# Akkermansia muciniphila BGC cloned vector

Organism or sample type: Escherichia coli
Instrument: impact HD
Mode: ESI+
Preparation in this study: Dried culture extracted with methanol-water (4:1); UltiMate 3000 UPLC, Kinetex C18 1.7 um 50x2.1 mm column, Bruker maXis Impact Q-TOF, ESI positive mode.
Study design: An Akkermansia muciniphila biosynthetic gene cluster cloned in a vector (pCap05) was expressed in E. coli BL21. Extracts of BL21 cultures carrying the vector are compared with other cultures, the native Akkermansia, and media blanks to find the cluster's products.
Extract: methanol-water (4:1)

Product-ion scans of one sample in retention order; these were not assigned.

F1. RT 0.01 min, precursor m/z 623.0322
Top (> 50 %): [540.0057, 623.0320]
High (15–50 %): [393.9711, 455.9877, 475.9926, 477.9890, 558.0161]
Mid (4–15 %): [287.9478, 289.9436, 331.9540, 351.9592, 413.9762, 415.9715, 541.0079]

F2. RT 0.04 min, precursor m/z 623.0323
Top (> 50 %): [540.0054, 623.0322]
High (15–50 %): [393.9724, 455.9874, 475.9926, 477.9895, 558.0168]
Mid (4–15 %): [289.9428, 331.9531, 351.9611, 413.9782, 415.9727, 457.9841, 541.0093]

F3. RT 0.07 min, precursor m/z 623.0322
Top (> 50 %): [540.0061, 623.0324]
High (15–50 %): [393.9709, 455.9877, 475.9943, 477.9899, 558.0164]
Mid (4–15 %): [289.9435, 331.9550, 351.9613, 413.9771, 415.9731, 457.9849, 541.0105]

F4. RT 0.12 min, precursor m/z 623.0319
Top (> 50 %): [540.0054, 623.0319]
High (15–50 %): [393.9696, 455.9868, 475.9944, 477.9885, 558.0157]
Mid (4–15 %): [289.9427, 331.9531, 351.9611, 413.9761, 415.9728, 457.9838, 541.0079]

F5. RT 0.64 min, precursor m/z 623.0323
Top (> 50 %): [540.0054, 623.0324]
High (15–50 %): [393.9713, 455.9869, 475.9930, 477.9888, 558.0155]
Mid (4–15 %): [289.9419, 331.9542, 351.9617, 413.9772, 415.9720, 457.9850, 541.0084]

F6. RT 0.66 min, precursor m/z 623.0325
Top (> 50 %): [540.0066, 623.0319]
High (15–50 %): [393.9701, 455.9879, 475.9935, 477.9901, 558.0166]
Mid (4–15 %): [289.9449, 331.9541, 351.9602, 413.9771, 415.9741, 457.9833, 541.0086]

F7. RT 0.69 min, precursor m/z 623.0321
Top (> 50 %): [540.0062, 623.0325]
High (15–50 %): [393.9705, 455.9879, 475.9925, 477.9891, 558.0157]
Mid (4–15 %): [289.9452, 331.9530, 351.9608, 353.9548, 413.9766, 415.9728, 541.0093]

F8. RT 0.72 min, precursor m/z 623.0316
Top (> 50 %): [540.0056, 623.0317]
High (15–50 %): [393.9704, 455.9875, 475.9932, 477.9890, 558.0145]
Mid (4–15 %): [289.9419, 331.9529, 351.9605, 413.9755, 415.9728, 457.9802, 541.0070]

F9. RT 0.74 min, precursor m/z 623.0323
Top (> 50 %): [540.0052, 623.0314]
High (15–50 %): [393.9703, 455.9866, 475.9935, 477.9883, 558.0158]
Mid (4–15 %): [289.9434, 331.9533, 351.9604, 413.9776, 415.9733, 457.9839, 541.0076]

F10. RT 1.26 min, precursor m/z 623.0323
Top (> 50 %): [540.0063, 623.0326]
High (15–50 %): [393.9698, 455.9870, 475.9935, 477.9894, 558.0147]
Mid (4–15 %): [289.9426, 331.9522, 351.9587, 413.9770, 415.9730, 457.9839, 541.0091]

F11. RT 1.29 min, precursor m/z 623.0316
Top (> 50 %): [540.0054, 623.0319]
High (15–50 %): [393.9700, 455.9872, 475.9939, 477.9890, 558.0171]
Mid (4–15 %): [289.9417, 331.9534, 351.9601, 413.9770, 415.9718, 457.9829, 541.0069]

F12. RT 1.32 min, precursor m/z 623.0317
Top (> 50 %): [540.0063, 623.0316]
High (15–50 %): [393.9696, 455.9875, 475.9926, 477.9893, 558.0179]
Mid (4–15 %): [289.9437, 291.9374, 331.9537, 351.9594, 413.9768, 415.9724, 541.0078]

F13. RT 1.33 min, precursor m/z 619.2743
Top (> 50 %): [540.0064]
High (15–50 %): [393.9702, 413.9757, 455.9881, 475.9937, 477.9901, 558.0168]
Mid (4–15 %): [183.1489, 289.9428, 331.9534, 351.9583, 415.9736, 457.9836, 541.0059]

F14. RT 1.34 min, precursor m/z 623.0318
Top (> 50 %): [540.0062, 623.0316]
High (15–50 %): [393.9712, 455.9877, 475.9940, 477.9893, 558.0159]
Mid (4–15 %): [289.9431, 331.9521, 351.9608, 413.9764, 415.9723, 541.0099, 559.0221]

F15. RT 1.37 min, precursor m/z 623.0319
Top (> 50 %): [540.0056, 623.0325]
High (15–50 %): [393.9698, 455.9872, 475.9936, 477.9884, 558.0161]
Mid (4–15 %): [289.9428, 331.9536, 351.9598, 413.9760, 415.9721, 457.9828, 541.0085]

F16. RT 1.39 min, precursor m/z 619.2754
Top (> 50 %): [540.0059]
High (15–50 %): [393.9716, 413.9769, 455.9883, 475.9924, 477.9890, 558.0165]
Mid (4–15 %): [289.9415, 331.9538, 351.9576, 353.9518, 415.9721, 457.9839, 541.0085]

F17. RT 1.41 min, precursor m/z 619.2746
Top (> 50 %): [540.0063]
High (15–50 %): [393.9709, 455.9854, 475.9925, 477.9894, 558.0169]
Mid (4–15 %): [287.9492, 289.9430, 331.9549, 351.9601, 413.9771, 415.9696, 457.9844, 541.0092]

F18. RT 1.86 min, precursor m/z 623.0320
Top (> 50 %): [540.0056, 623.0322]
High (15–50 %): [393.9707, 455.9861, 475.9942, 477.9896, 558.0162]
Mid (4–15 %): [289.9444, 331.9535, 351.9588, 413.9773, 415.9723, 457.9817, 541.0096]

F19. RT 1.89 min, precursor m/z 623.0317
Top (> 50 %): [540.0057, 623.0316]
High (15–50 %): [393.9696, 455.9879, 475.9929, 477.9880, 558.0164]
Mid (4–15 %): [289.9442, 331.9544, 351.9593, 413.9761, 415.9731, 457.9830, 541.0067]

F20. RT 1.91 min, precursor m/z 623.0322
Top (> 50 %): [540.0059, 623.0320]
High (15–50 %): [393.9709, 475.9932, 477.9887, 558.0147]
Mid (4–15 %): [289.9427, 331.9535, 351.9600, 413.9769, 415.9730, 455.9866, 457.9816, 541.0076]

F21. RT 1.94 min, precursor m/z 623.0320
Top (> 50 %): [540.0065, 623.0319]
High (15–50 %): [393.9709, 455.9877, 475.9944, 477.9891, 558.0163]
Mid (4–15 %): [289.9427, 331.9539, 351.9614, 413.9774, 415.9718, 457.9834, 541.0096]

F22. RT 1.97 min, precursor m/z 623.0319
Top (> 50 %): [540.0054, 623.0319]
High (15–50 %): [393.9715, 455.9873, 475.9937, 477.9894, 558.0164]
Mid (4–15 %): [289.9453, 331.9531, 351.9617, 413.9756, 415.9731, 457.9832, 541.0090]

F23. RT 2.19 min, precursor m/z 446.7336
Top (> 50 %): [244.1294]
High (15–50 %): [84.0819, 147.0760, 244.1644, 245.1315, 263.1047]
Mid (4–15 %): [70.0677, 120.0818, 129.1024, 130.0511, 166.0533, 173.1276, 264.1088, 446.7375]

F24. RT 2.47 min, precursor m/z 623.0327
Top (> 50 %): [540.0063, 623.0326]
High (15–50 %): [393.9698, 455.9867, 475.9951, 477.9885, 558.0165]
Mid (4–15 %): [289.9427, 331.9537, 351.9596, 413.9759, 415.9730, 457.9850, 541.0081]

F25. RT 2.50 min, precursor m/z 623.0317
Top (> 50 %): [540.0057, 623.0320]
High (15–50 %): [393.9698, 455.9879, 475.9946, 477.9894, 558.0168]
Mid (4–15 %): [289.9432, 331.9528, 351.9591, 413.9778, 415.9724, 457.9844, 541.0099]

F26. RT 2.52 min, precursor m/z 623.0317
Top (> 50 %): [540.0054, 623.0319]
High (15–50 %): [455.9867, 475.9928, 477.9894, 558.0156]
Mid (4–15 %): [289.9431, 331.9537, 351.9598, 393.9709, 413.9768, 415.9730, 457.9832, 541.0115]

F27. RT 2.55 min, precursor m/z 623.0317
Top (> 50 %): [540.0057, 623.0314]
High (15–50 %): [393.9705, 475.9938, 477.9888, 558.0158]
Mid (4–15 %): [289.9458, 331.9546, 351.9584, 413.9776, 415.9720, 455.9859, 457.9844, 541.0082]

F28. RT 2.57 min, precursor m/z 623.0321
Top (> 50 %): [540.0062, 623.0327]
High (15–50 %): [393.9710, 475.9941, 477.9900, 558.0157]
Mid (4–15 %): [289.9449, 331.9536, 351.9600, 413.9770, 415.9718, 455.9879, 457.9838, 541.0087]

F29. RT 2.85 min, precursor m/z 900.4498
Top (> 50 %): [900.4498]
High (15–50 %): [532.2804, 836.4529]
Mid (4–15 %): [245.0957, 358.1794, 468.2802, 533.2830, 549.2682, 613.2653, 662.3494, 698.3524, 726.3490, 727.3512, 837.4538]

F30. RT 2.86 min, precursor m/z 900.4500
Top (> 50 %): [900.4504]
High (15–50 %): [245.0957, 532.2796]
Mid (4–15 %): [358.1818, 468.2824, 469.2808, 533.2794, 549.2662, 613.2607, 662.3525, 726.3477, 727.3549, 836.4496, 837.4557]

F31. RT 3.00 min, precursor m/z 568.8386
Top (> 50 %): [230.1137]
High (15–50 %): [213.0871, 226.1184, 468.2461]
Mid (4–15 %): [70.0659, 129.1027, 133.0607, 186.1242, 231.1159, 339.2023, 469.2485]
Low (≤ 4 %): [86.0971, 284.1247, 329.1817]

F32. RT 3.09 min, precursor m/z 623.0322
Top (> 50 %): [540.0054, 623.0317]
High (15–50 %): [393.9702, 455.9858, 475.9937, 477.9887, 558.0171]
Mid (4–15 %): [289.9434, 331.9542, 351.9629, 413.9751, 415.9718, 457.9826, 541.0086]

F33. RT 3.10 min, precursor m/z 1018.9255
Top (> 50 %): [86.0969, 186.1249, 214.1198]
High (15–50 %): [173.1299, 201.1237, 233.1504, 284.1248, 397.2067, 496.2791, 610.3197, 625.3125, 709.3889, 751.3593, 838.4349]

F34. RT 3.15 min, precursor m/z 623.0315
Top (> 50 %): [540.0060, 623.0322]
High (15–50 %): [393.9702, 475.9930, 477.9886, 558.0169]
Mid (4–15 %): [229.1556, 331.9539, 351.9611, 413.9760, 415.9719, 455.9870, 457.9829, 541.0063]

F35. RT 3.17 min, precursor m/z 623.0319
Top (> 50 %): [540.0056, 623.0319]
High (15–50 %): [393.9698, 455.9865, 475.9922, 477.9902, 558.0164]
Mid (4–15 %): [289.9430, 331.9540, 351.9600, 413.9766, 415.9733, 457.9855, 541.0088]

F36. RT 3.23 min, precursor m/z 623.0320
Top (> 50 %): [540.0054, 623.0316]
High (15–50 %): [393.9712, 455.9866, 475.9943, 477.9897, 558.0163]
Mid (4–15 %): [289.9438, 331.9527, 351.9586, 413.9753, 415.9716, 457.9819, 541.0104]

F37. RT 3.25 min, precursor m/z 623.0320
Top (> 50 %): [540.0063, 623.0315]
High (15–50 %): [393.9699, 455.9875, 475.9930, 477.9883, 558.0156]
Mid (4–15 %): [289.9432, 331.9550, 351.9609, 413.9774, 415.9718, 457.9827, 541.0093]

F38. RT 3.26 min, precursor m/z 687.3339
Top (> 50 %): [229.1547]
High (15–50 %): [212.1030, 217.0821, 440.2493]
Mid (4–15 %): [70.0664, 167.0813, 184.1079, 189.0862, 230.1582, 288.1195, 309.1447, 441.2527, 534.2206, 647.3044]

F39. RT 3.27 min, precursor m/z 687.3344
Top (> 50 %): [229.1552]
High (15–50 %): [212.1039, 217.0825, 440.2504, 534.2192]
Mid (4–15 %): [70.0664, 167.0818, 185.0933, 230.1573, 288.1181, 309.1458, 343.1967, 441.2501, 647.3041]

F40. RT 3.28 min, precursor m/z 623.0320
Top (> 50 %): [540.0057, 623.0316]
High (15–50 %): [393.9696, 455.9875, 475.9940, 477.9890, 558.0161]
Mid (4–15 %): [331.9538, 351.9619, 353.9547, 413.9750, 415.9717, 457.9828, 541.0106]

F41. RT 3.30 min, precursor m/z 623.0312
Top (> 50 %): [540.0060, 623.0322]
High (15–50 %): [393.9701, 475.9920, 477.9891, 558.0161]
Mid (4–15 %): [211.1443, 300.1932, 331.9550, 351.9635, 413.9772, 415.9736, 455.9882, 541.0089]

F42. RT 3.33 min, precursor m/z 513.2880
Top (> 50 %): [199.1081, 227.1032, 245.1273, 344.1829, 455.2649]
High (15–50 %): [70.0666, 169.1328, 197.1301, 217.1330, 229.1169, 342.1798, 358.2098, 441.2516, 456.2654]

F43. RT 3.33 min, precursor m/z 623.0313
Top (> 50 %): [540.0052, 623.0317]
High (15–50 %): [477.9889, 558.0165]
Mid (4–15 %): [183.1498, 211.1443, 289.9420, 331.9543, 393.9713, 413.9767, 415.9734, 455.9878, 475.9927, 541.0067]

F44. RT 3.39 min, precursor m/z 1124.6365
Top (> 50 %): [781.4623, 926.4987, 927.5009, 1124.6356]
High (15–50 %): [455.2632, 583.3243, 782.4654, 928.5032]
Mid (4–15 %): [342.1822, 344.1826, 472.2389, 584.3268, 653.4008, 827.4265]

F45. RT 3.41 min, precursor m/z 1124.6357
Top (> 50 %): [926.5017, 927.5020]
High (15–50 %): [344.1826, 583.3227, 781.4618, 782.4654, 827.4285, 928.5023, 1124.6396]
Mid (4–15 %): [342.1798, 455.2662, 472.2435, 584.3264, 880.5301]

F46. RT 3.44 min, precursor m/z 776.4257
Top (> 50 %): [245.1137]
High (15–50 %): [583.3244, 725.4189]
Mid (4–15 %): [230.1157, 246.1185, 296.1972, 331.1627, 342.1819, 395.2661, 455.2656, 584.3275, 626.3519, 707.4082, 726.4208]

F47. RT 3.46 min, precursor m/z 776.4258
Top (> 50 %): [245.1140]
High (15–50 %): [583.3267, 725.4156]
Mid (4–15 %): [230.1145, 246.1142, 296.1962, 298.1777, 331.1618, 395.2649, 455.2691, 496.3119, 584.3332, 608.3365, 707.4105]

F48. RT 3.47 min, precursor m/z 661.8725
Top (> 50 %): [245.1139]
High (15–50 %): [246.1175, 397.2449, 496.3143]
Mid (4–15 %): [148.0590, 197.1283, 296.1994, 297.1924, 298.1778, 398.2538, 455.2648, 472.2880, 583.3266, 584.3284]

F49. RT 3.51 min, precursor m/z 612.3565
Top (> 50 %): [171.1492, 199.1443, 227.1030, 344.1813, 583.3243]
High (15–50 %): [199.1078, 229.1174, 245.1272, 298.2138, 342.1793, 345.1850, 455.2652, 472.2913, 584.3263]

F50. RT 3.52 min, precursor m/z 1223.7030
Top (> 50 %): [880.5300, 926.4990, 927.5014, 1223.7018]
High (15–50 %): [342.1837, 455.2623, 583.3244, 752.4716, 881.5283, 928.5044]
Mid (4–15 %): [344.1796, 584.3239, 882.5390, 1025.5634]

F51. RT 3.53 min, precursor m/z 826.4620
Top (> 50 %): [344.1823, 725.4190]
High (15–50 %): [227.1032, 230.1144, 345.1848, 583.3252, 626.3514, 707.4105, 726.4225]
Mid (4–15 %): [296.1974, 331.1610, 395.2673, 584.3275, 708.4089]

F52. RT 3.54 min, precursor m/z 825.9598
Top (> 50 %): [344.1822]
High (15–50 %): [227.1025, 230.1135, 296.1964, 331.1614, 345.1857, 583.3233, 626.3505, 707.4075, 725.4189, 726.4224]
Mid (4–15 %): [199.1075, 395.2655, 584.3277]

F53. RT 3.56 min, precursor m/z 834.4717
Top (> 50 %): [230.1136, 344.1821]
High (15–50 %): [199.1090, 227.1034, 296.1991, 331.1604, 583.3240, 707.4060, 725.4214, 726.4241]
Mid (4–15 %): [345.1852, 395.2661, 496.3141, 671.8769]

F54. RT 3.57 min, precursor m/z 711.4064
Top (> 50 %): [344.1820]
High (15–50 %): [199.1081, 227.1030, 298.1770, 345.1848, 397.2440, 496.3121, 583.3242]
Mid (4–15 %): [229.1185, 247.1301, 342.1816, 455.2630, 497.3126, 584.3288]

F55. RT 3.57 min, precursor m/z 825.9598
Top (> 50 %): [344.1821, 725.4210]
High (15–50 %): [227.1034, 230.1143, 296.1981, 331.1592, 345.1848, 395.2639, 583.3238, 584.3265, 626.3495, 707.4050, 726.4219]
Mid (4–15 %): [496.3116]

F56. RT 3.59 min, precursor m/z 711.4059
Top (> 50 %): [344.1827]
High (15–50 %): [70.0665, 199.1076, 227.1023, 397.2448, 455.2711, 496.3130, 583.3249]
Mid (4–15 %): [86.0947, 229.1185, 229.1568, 298.1737, 345.1826, 584.3310]

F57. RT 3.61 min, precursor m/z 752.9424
Top (> 50 %): [360.1930]
High (15–50 %): [263.1403, 361.1936]
Mid (4–15 %): [70.0662, 197.1326, 211.1444, 229.1529, 264.1419, 362.1966, 638.3470, 751.4301]
Low (≤ 4 %): [344.1795, 459.2703, 733.4293]

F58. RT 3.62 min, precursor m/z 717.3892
Top (> 50 %): [245.1137, 409.2086]
High (15–50 %): [381.2148, 410.2105, 455.2661, 508.2768, 583.3225, 584.3286]
Mid (4–15 %): [246.1150, 292.1292, 310.1408, 480.2805, 509.2819, 607.3464]

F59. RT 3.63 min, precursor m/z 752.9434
Top (> 50 %): [360.1924]
High (15–50 %): [263.1407, 361.1926]
Mid (4–15 %): [70.0661, 127.0572, 650.3890, 751.4415]
Low (≤ 4 %): [126.0552, 344.1813, 424.7537, 750.8735]

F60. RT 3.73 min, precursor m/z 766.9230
Top (> 50 %): [344.1822, 409.2087, 508.2759, 583.3262]
High (15–50 %): [169.1329, 227.1033, 310.1407, 381.2144, 410.2108, 455.2640, 480.2806, 509.2813, 584.3253, 607.3456]
